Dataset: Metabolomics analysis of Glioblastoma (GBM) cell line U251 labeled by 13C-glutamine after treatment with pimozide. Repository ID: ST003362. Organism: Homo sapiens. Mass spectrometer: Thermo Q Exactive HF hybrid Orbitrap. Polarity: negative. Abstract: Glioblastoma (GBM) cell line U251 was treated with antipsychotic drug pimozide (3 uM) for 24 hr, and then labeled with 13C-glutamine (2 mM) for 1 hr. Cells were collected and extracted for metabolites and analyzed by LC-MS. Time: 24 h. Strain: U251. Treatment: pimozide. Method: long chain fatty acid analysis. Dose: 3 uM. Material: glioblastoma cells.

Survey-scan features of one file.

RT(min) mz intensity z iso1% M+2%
8.61 323.151 1.4e5 - - -
8.61 311.975 1.2e5 - - -
8.61 404.302 1.5e5 1 26 -
8.61 197.098 9.8e4 - - -
8.61 425.249 8.6e4 1 31 -
8.62 355.297 4.4e5 1 22 -
8.62 277.145 2.8e5 - - -
8.62 339.182 1.3e5 1 24 -
8.63 230.185 1.1e5 - - -
8.63 540.295 3.3e5 1 28 -
8.63 490.193 1.2e5 - - -
8.63 257.213 9.6e4 - - -
8.64 362.292 1.5e5 - - -
8.64 285.135 1.2e5 - - -
8.64 283.192 1.1e5 - - -
8.64 414.261 3.6e5 1 24 -
8.64 376.307 1.2e5 - - -
8.64 338.989 7.7e4 - - -
8.65 473.003 9.9e4 - - -
8.65 487.020 1.3e5 - - -
8.65 390.287 1.0e5 - - -
8.65 376.272 9.4e4 - - -
8.65 343.001 8.7e4 - - -
8.65 341.234 2.2e5 1 24 -
8.65 457.208 1.8e5 - - -
8.65 296.998 8.9e4 - - -
8.65 515.012 8.3e4 - - -
8.66 615.317 2.2e5 1 32 -
8.66 322.994 1.0e5 - - -
8.66 329.234 2.4e5 1 23 -
8.66 485.104 7.8e4 1 41 -
8.66 428.185 5.7e5 - - -
8.66 255.161 1.4e5 - - -
8.66 451.041 8.0e4 - - -
8.67 499.172 2.7e5 1 25 -
8.67 503.115 2.3e5 1 38 -
8.67 451.170 7.7e4 - - -
8.67 505.009 1.2e5 - - -
8.67 329.153 8.6e4 - - -
8.67 337.011 8.3e4 - - -
8.67 371.016 3.1e5 1 24 -
8.67 429.188 1.4e5 - - -
8.68 519.027 1.2e5 - - -
8.68 526.324 2.0e5 1 31 -
8.68 501.038 1.0e5 - - -
8.68 373.012 2.2e5 - - -
8.68 572.331 8.6e4 - - -
8.69 253.083 2.7e5 1 12 -
8.69 283.138 1.8e5 - - -
8.70 368.194 1.2e5 - - -
8.70 283.156 1.5e5 - - -
8.71 417.058 1.6e5 - - -
8.71 271.192 4.9e5 1 18 -
8.71 341.180 1.5e5 1 22 -
8.72 239.166 9.7e4 - - -
8.73 496.305 2.1e5 1 28 -
8.73 534.284 1.7e5 - - -
8.73 397.308 1.1e5 1 24 -
8.73 548.300 1.3e5 - - -
8.73 373.260 9.1e4 1 21 -
8.74 601.324 4.9e5 1 34 8
8.75 223.134 2.3e5 1 15 -
8.75 282.099 1.6e5 1 17 -
8.76 424.248 2.3e5 1 25 -
8.77 415.319 3.9e5 1 25 -
8.77 429.334 3.4e5 1 28 -
8.78 481.354 1.6e5 1 30 -
8.78 495.370 2.3e5 - - -
8.78 302.234 1.1e5 1 19 -
8.78 407.266 2.4e5 1 23 -
8.78 269.176 1.2e5 - - -
8.78 288.218 9.5e4 - - -
8.79 393.250 2.6e5 1 18 -
8.79 731.422 8.7e4 1 42 -
8.79 417.280 1.6e5 1 29 -
8.80 586.347 1.1e5 - - -
8.81 211.134 1.9e5 1 13 -
8.81 607.122 9.1e4 1 49 -
8.81 475.307 8.9e4 1 30 -
8.81 456.017 7.6e4 - - -
8.82 329.234 2.8e5 1 20 -
8.82 438.214 1.9e5 1 25 -
8.82 608.318 7.8e4 - - -
8.83 584.230 2.1e5 1 36 13
8.83 594.303 2.0e5 1 30 -
8.83 509.300 1.5e5 1 29 -
8.83 279.127 9.2e4 - - -
8.83 243.197 1.4e5 - - -
8.83 580.288 1.2e5 - - -
8.83 452.279 1.1e5 - - -
8.83 345.036 9.8e4 - - -
8.83 359.051 8.8e4 - - -
8.84 543.258 3.9e5 1 27 8
8.85 467.287 1.9e5 1 24 -
8.85 565.242 1.4e5 1 27 -
8.85 481.303 1.9e5 1 27 -
8.85 281.176 1.4e5 1 17 -
8.85 453.226 1.6e5 1 27 -
8.85 308.191 1.2e5 - - -
8.86 285.207 1.6e5 1 18 -
8.86 365.119 3.9e5 1 28 -
8.86 415.198 1.4e5 1 24 -
8.86 429.214 8.9e4 1 28 -
8.87 225.150 4.0e5 - - -
8.87 208.098 3.0e5 - - -
8.88 397.235 1.0e5 1 23 21
8.88 251.131 5.4e5 - - -
8.89 373.260 1.1e5 - - -
8.89 283.138 8.0e4 - - -
8.92 562.278 1.4e5 1 30 -
8.92 637.301 1.0e5 - - -
8.95 630.374 3.4e5 1 34 11
8.95 556.336 1.1e5 1 32 33
8.95 449.136 7.7e4 - - -
8.96 499.315 2.1e5 1 29 -
8.96 600.362 1.5e5 1 34 -
8.96 485.299 1.5e5 - - -
8.97 219.140 8.5e4 - - -
8.99 635.286 1.0e5 1 32 -
9.00 219.082 9.4e4 - - -
9.00 311.133 9.8e4 - - -
9.00 285.117 5.0e5 1 16 7
9.00 255.161 2.1e5 - - -
9.00 486.200 8.6e4 1 31 -
9.01 448.248 1.1e5 1 26 -
9.02 311.187 4.4e5 1 19 -
9.02 211.098 3.3e5 - - -
9.02 598.347 1.9e5 1 34 -
9.03 341.180 2.2e5 - - -
9.04 337.203 3.6e5 1 21 -
9.05 527.309 1.1e5 1 30 -
9.05 625.135 1.2e5 - - -
9.06 215.166 2.4e5 - - -
9.08 485.299 1.7e5 1 27 -
9.08 492.237 3.8e5 1 25 -
9.08 335.187 1.2e5 - - -
9.08 339.182 7.9e4 - - -
9.10 313.239 1.5e5 1 22 -
9.10 465.280 1.8e5 1 31 -
9.11 542.347 1.3e5 1 30 -
9.11 556.367 9.7e4 1 32 -
9.11 257.213 1.1e5 1 18 -
9.12 276.161 1.2e5 1 20 -
9.12 474.199 3.6e5 1 32 7
9.12 495.290 1.9e5 1 30 -
9.13 388.307 8.3e4 - - -
9.13 555.259 1.4e5 1 29 -
9.13 374.292 1.2e5 1 21 -
9.13 455.288 1.7e5 1 33 -
9.14 358.297 1.3e5 1 26 -
9.14 252.124 9.1e4 - - -
9.14 530.329 1.7e5 1 22 -
9.14 453.282 1.4e5 - - -
9.15 516.312 2.2e5 1 22 -
9.15 580.287 3.5e5 1 31 9
9.15 502.271 2.7e5 - - -
9.15 448.248 1.1e5 - - -
9.15 452.279 5.8e5 - - -
9.15 585.233 2.4e5 - - -
9.15 609.323 8.6e4 - - -
9.15 518.320 8.1e4 - - -
9.16 355.001 9.8e4 - - -
9.16 257.176 9.3e4 - - -
9.16 504.269 9.1e4 1 35 -
9.16 608.319 2.7e5 - - -
9.16 556.326 2.6e5 - - -
9.16 529.283 1.3e5 1 23 -
9.16 586.234 8.8e4 - - -
9.16 564.270 7.9e4 - - -
9.17 253.083 3.5e5 - - -
9.17 337.126 1.0e5 - - -
9.17 638.442 2.5e5 1 37 -
9.17 440.302 1.1e5 1 25 -
9.18 225.150 3.8e5 - - -
9.18 537.015 1.2e5 - - -
9.18 251.202 1.2e5 - - -
9.18 551.035 1.1e5 - - -
9.18 297.171 9.8e4 - - -
9.18 267.197 1.7e5 1 18 -
9.18 283.155 7.8e4 - - -
9.18 300.067 2.2e5 1 23 -
9.18 404.151 2.7e5 - - -
9.18 267.160 1.0e5 - - -
9.19 433.333 2.2e5 1 29 -
9.19 391.244 1.5e5 - - -
9.19 323.110 8.4e4 - - -
9.19 239.128 2.6e5 - - -
9.19 253.143 2.5e5 1 15 -
9.19 227.093 1.2e5 - - -
9.19 347.102 7.9e4 - - -
9.20 375.165 1.2e5 - - -
9.20 313.203 1.2e5 1 20 -
9.20 294.179 1.0e5 - - -
9.20 271.065 9.0e4 - - -
9.21 473.218 2.0e5 1 27 -
9.21 353.198 1.5e5 1 24 -
9.21 299.187 1.1e5 - - -
9.21 459.202 2.2e5 1 27 -
9.21 499.315 1.4e5 - - -
9.21 293.176 5.5e5 - - -
